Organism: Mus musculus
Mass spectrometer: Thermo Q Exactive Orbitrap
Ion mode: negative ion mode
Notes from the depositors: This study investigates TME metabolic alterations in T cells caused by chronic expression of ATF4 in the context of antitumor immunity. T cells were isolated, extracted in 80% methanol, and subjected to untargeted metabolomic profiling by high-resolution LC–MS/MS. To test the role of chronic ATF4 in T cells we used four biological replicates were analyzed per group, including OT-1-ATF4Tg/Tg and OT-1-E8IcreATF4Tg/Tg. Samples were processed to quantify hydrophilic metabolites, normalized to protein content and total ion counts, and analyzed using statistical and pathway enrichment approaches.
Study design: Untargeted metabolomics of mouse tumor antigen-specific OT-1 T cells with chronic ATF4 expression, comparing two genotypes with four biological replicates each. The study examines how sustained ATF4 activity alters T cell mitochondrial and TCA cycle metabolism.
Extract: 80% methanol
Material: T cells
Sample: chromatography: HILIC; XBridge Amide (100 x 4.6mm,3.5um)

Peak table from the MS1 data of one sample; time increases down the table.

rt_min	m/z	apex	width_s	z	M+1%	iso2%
2.33	172.958	2.2e4	31	-	-	-
2.35	101.035	2.3e5	149	-	-	-
2.35	156.998	5.1e4	65	-	-	-
2.38	250.981	3.1e4	14	-	-	-
2.38	286.912	2.6e4	15	-	-	-
2.38	60.020	2.6e4	14	-	-	-
2.41	129.019	5.2e4	9	-	-	-
2.41	136.007	2.1e4	29	-	-	-
2.44	89.034	4.8e4	63	-	-	-
2.44	61.019	2.4e4	38	-	-	-
2.44	279.233	2.2e4	36	-	-	-
2.47	143.021	5.6e4	71	-	-	-
2.47	131.066	2.5e4	26	-	-	-
2.47	336.146	2.2e4	10	-	-	-
2.50	129.931	2.1e5	17	-	-	-
2.50	116.077	4.2e4	51	-	-	-
2.50	156.984	3.4e4	36	-	-	-
2.50	118.898	3.2e4	26	-	-	-
2.50	164.065	2.9e4	53	-	-	-
2.53	130.127	1.3e5	17	-	-	-
2.53	156.985	3.0e4	7	-	-	-
2.53	161.057	2.0e4	29	-	-	-
2.55	130.082	3.3e5	60	-	-	-
2.55	201.025	1.8e5	58	1	14	-
2.55	130.244	1.4e5	12	-	-	-
2.55	158.995	4.5e4	93	-	-	-
2.55	129.019	4.5e4	10	-	-	-
2.55	94.981	2.3e4	38	-	-	-
2.55	172.061	2.1e4	19	-	-	-
2.58	96.970	1.3e5	53	-	-	-
2.58	127.001	7.1e4	66	-	-	-
2.58	255.196	2.4e4	21	-	-	-
2.61	98.967	4.9e4	21	-	-	-
2.61	129.060	3.5e4	29	-	-	-
2.61	449.135	3.0e4	7	-	-	-
2.64	120.038	2.9e5	268	-	-	-
2.64	130.243	2.4e5	9	-	-	-
2.64	89.113	1.8e5	7	-	-	-
2.64	239.067	9.1e4	9	-	-	-
2.64	244.908	8.8e4	9	-	-	-
2.64	246.905	7.7e4	9	-	-	-
2.64	129.019	6.9e4	10	-	-	-
2.64	130.070	6.5e4	17	-	-	-
2.64	119.171	3.8e4	49	-	-	-
2.64	129.210	2.6e4	12	-	-	-
2.64	213.186	2.5e4	22	-	-	-
2.64	223.109	2.2e4	15	-	-	-
2.64	241.181	2.1e4	17	-	-	-
2.64	131.229	2.0e4	12	-	-	-
2.67	571.260	8.2e4	7	-	-	-
2.67	535.282	4.9e4	9	-	-	-
2.67	226.994	4.1e4	7	-	-	-
2.67	462.205	3.6e4	7	-	-	-
2.70	465.304	7.9e4	9	-	-	-
2.70	243.062	3.0e4	61	-	-	-
2.70	104.043	2.2e4	15	-	-	-
2.72	293.179	2.9e5	7	-	-	-
2.72	279.164	1.5e5	9	-	-	-
2.72	100.946	1.3e5	9	-	-	-
2.72	105.989	1.1e5	9	-	-	-
2.72	283.118	4.6e4	15	-	-	-
2.72	315.010	3.4e4	7	-	-	-
2.72	127.997	2.1e4	22	-	-	-
2.75	309.174	2.0e5	7	-	-	-
2.75	353.201	1.1e5	7	-	-	-
2.75	373.169	7.5e4	7	-	-	-
2.75	417.210	5.2e4	7	-	-	-
2.75	60.020	3.4e4	19	-	-	-
2.75	158.061	3.2e4	26	-	-	-
2.75	475.262	2.9e4	7	-	-	-
2.75	237.061	2.4e4	15	-	-	-
2.75	130.109	2.4e4	24	-	-	-
2.75	212.075	2.0e4	14	-	-	-
2.78	130.094	2.2e5	82	-	-	-
2.78	462.068	2.1e5	9	-	-	-
2.78	130.095	1.1e5	108	-	-	-
2.78	423.161	8.9e4	7	-	-	-
2.78	353.215	7.6e4	7	-	-	-
2.78	653.303	6.8e4	12	-	-	-
2.78	489.277	4.3e4	14	-	-	-
2.78	332.174	4.0e4	7	-	-	-
2.78	333.153	3.3e4	7	-	-	-
2.78	283.191	3.3e4	12	-	-	-
2.78	160.842	3.2e4	9	-	-	-
2.78	162.839	3.0e4	12	-	-	-
2.81	301.129	1.3e5	7	-	-	-
2.81	130.048	1.3e5	19	-	-	-
2.81	409.146	9.9e4	7	-	-	-
2.81	119.039	4.2e4	27	-	-	-
2.81	130.101	2.0e4	12	-	-	-
2.84	89.028	1.6e5	19	-	-	-
2.84	277.144	1.4e5	7	-	-	-
2.84	212.979	1.4e5	7	-	-	-
2.84	168.989	1.2e5	9	-	-	-
2.84	209.085	8.9e4	7	-	-	-
2.84	197.020	7.4e4	9	-	-	-
2.84	323.169	6.6e4	7	-	-	-
2.84	773.539	5.4e4	7	-	-	-
2.84	255.160	4.2e4	10	-	-	-
2.84	129.061	3.6e4	22	-	-	-
2.84	257.819	2.7e4	12	-	-	-
2.84	227.103	2.3e4	38	-	-	-
2.87	309.153	8.8e4	7	-	-	-
2.87	540.271	7.0e4	14	-	-	-
2.87	130.104	5.7e4	40	-	-	-
2.87	249.114	2.3e4	14	-	-	-
2.90	671.269	2.2e5	7	-	-	-
2.90	129.933	1.3e5	10	-	-	-
2.90	758.444	7.2e4	7	-	-	-
2.90	269.121	7.0e4	5	-	-	-
2.90	321.174	6.4e4	7	-	-	-
2.90	214.072	5.9e4	7	-	-	-
2.90	317.183	2.5e4	10	-	-	-
2.90	105.920	2.5e4	8	-	-	-
2.92	88.937	1.0e5	7	-	-	-
2.92	678.300	9.0e4	7	-	-	-
2.92	195.087	2.8e4	15	-	-	-
2.95	182.010	1.6e5	10	-	-	-
2.95	273.134	1.4e5	7	-	-	-
2.95	119.040	4.4e4	14	-	-	-
2.98	524.276	2.8e5	7	-	-	-
2.98	223.028	4.9e4	7	-	-	-
2.98	240.135	4.3e4	87	-	-	-
2.98	187.134	3.9e4	41	-	-	-
2.98	156.984	2.8e4	7	-	-	-
3.01	157.123	3.6e5	8	-	-	-
3.01	313.078	3.3e5	8	-	-	-
3.01	343.170	2.6e5	7	-	-	-
3.01	140.035	1.7e5	10	-	-	-
3.01	205.160	1.5e5	7	-	-	-
3.01	225.150	1.2e5	10	-	-	-
3.01	129.092	4.8e4	10	-	-	-
3.01	139.015	3.3e4	12	-	-	-
3.03	325.311	3.8e5	7	-	-	-
3.03	339.327	3.6e5	7	-	-	-
3.03	320.162	2.8e5	7	-	-	-
3.03	372.304	2.6e5	7	-	-	-
3.03	233.155	2.6e5	7	-	-	-
3.03	380.183	2.3e5	7	-	-	-
3.03	396.349	2.3e5	7	-	-	-
3.03	596.526	2.3e5	10	1	44	-
3.03	416.023	1.7e5	12	-	-	-
3.03	367.358	1.4e5	12	-	-	-
3.03	404.151	1.1e5	8	-	-	-
3.03	433.229	1.1e5	8	-	-	-
3.03	225.125	8.1e4	28	-	-	-
3.03	221.155	7.7e4	7	-	-	-
3.03	319.130	4.1e4	36	-	-	-
3.06	572.482	3.6e5	12	1	36	31
3.06	505.339	3.4e5	8	-	-	-
3.06	297.280	3.3e5	8	-	-	-
3.06	61.988	3.2e5	7	-	-	-
3.06	381.242	2.9e5	7	-	-	-
3.06	421.246	2.9e5	8	-	-	-
3.06	344.245	2.9e5	7	-	-	-
3.06	331.265	2.3e5	7	-	-	-
3.06	365.268	1.7e5	10	-	-	-
3.06	309.280	1.5e5	7	-	-	-
3.06	380.221	1.5e5	7	-	-	-
3.06	491.324	1.4e5	8	-	-	-
3.06	437.241	1.3e5	8	-	-	-
3.06	329.249	1.3e5	7	-	-	-
3.06	108.569	1.1e5	8	-	-	-
3.06	339.291	1.0e5	10	-	-	-
3.06	285.134	9.3e4	18	-	-	-
3.06	226.120	9.2e4	142	-	-	-
3.06	295.264	8.9e4	7	-	-	-
3.06	326.111	8.8e4	108	-	-	-
3.06	193.087	8.1e4	23	-	-	-
3.06	426.342	7.9e4	7	-	-	-
3.06	257.139	6.6e4	13	-	-	-
3.06	239.165	5.8e4	10	-	-	-
3.09	319.241	4.1e5	7	-	-	-
3.09	303.233	4.0e5	7	-	-	-
3.09	233.104	3.2e5	79	1	18	-
3.09	299.259	3.2e5	7	-	-	-
3.09	194.082	2.6e5	7	-	-	-
3.09	326.270	2.3e5	8	-	-	-
3.09	412.344	2.1e5	7	-	-	-
3.09	205.123	1.7e5	7	-	-	-
3.09	341.270	1.4e5	10	-	-	-
3.09	389.291	1.0e5	10	-	-	-
3.09	207.089	9.7e4	30	-	-	-
3.09	224.104	8.4e4	89	-	-	-
3.09	195.139	8.2e4	12	-	-	-
3.09	180.067	7.7e4	10	-	-	-
3.09	353.307	5.6e4	10	-	-	-
3.09	243.062	3.7e4	13	-	-	-
3.12	291.210	3.3e5	5	-	-	-
3.12	255.245	3.3e5	7	-	-	-
3.12	197.808	2.9e5	13	-	-	-
3.12	210.088	2.3e5	142	1	18	-
3.12	254.803	1.8e5	7	-	-	-
3.12	327.254	1.8e5	12	-	-	-
3.12	177.040	1.4e5	237	-	-	-
3.12	191.108	1.4e5	7	-	-	-
3.12	325.275	9.5e4	12	-	-	-
3.12	243.081	6.0e4	47	-	-	-
3.15	337.236	4.2e5	7	-	-	-
3.15	301.239	3.7e5	8	-	-	-
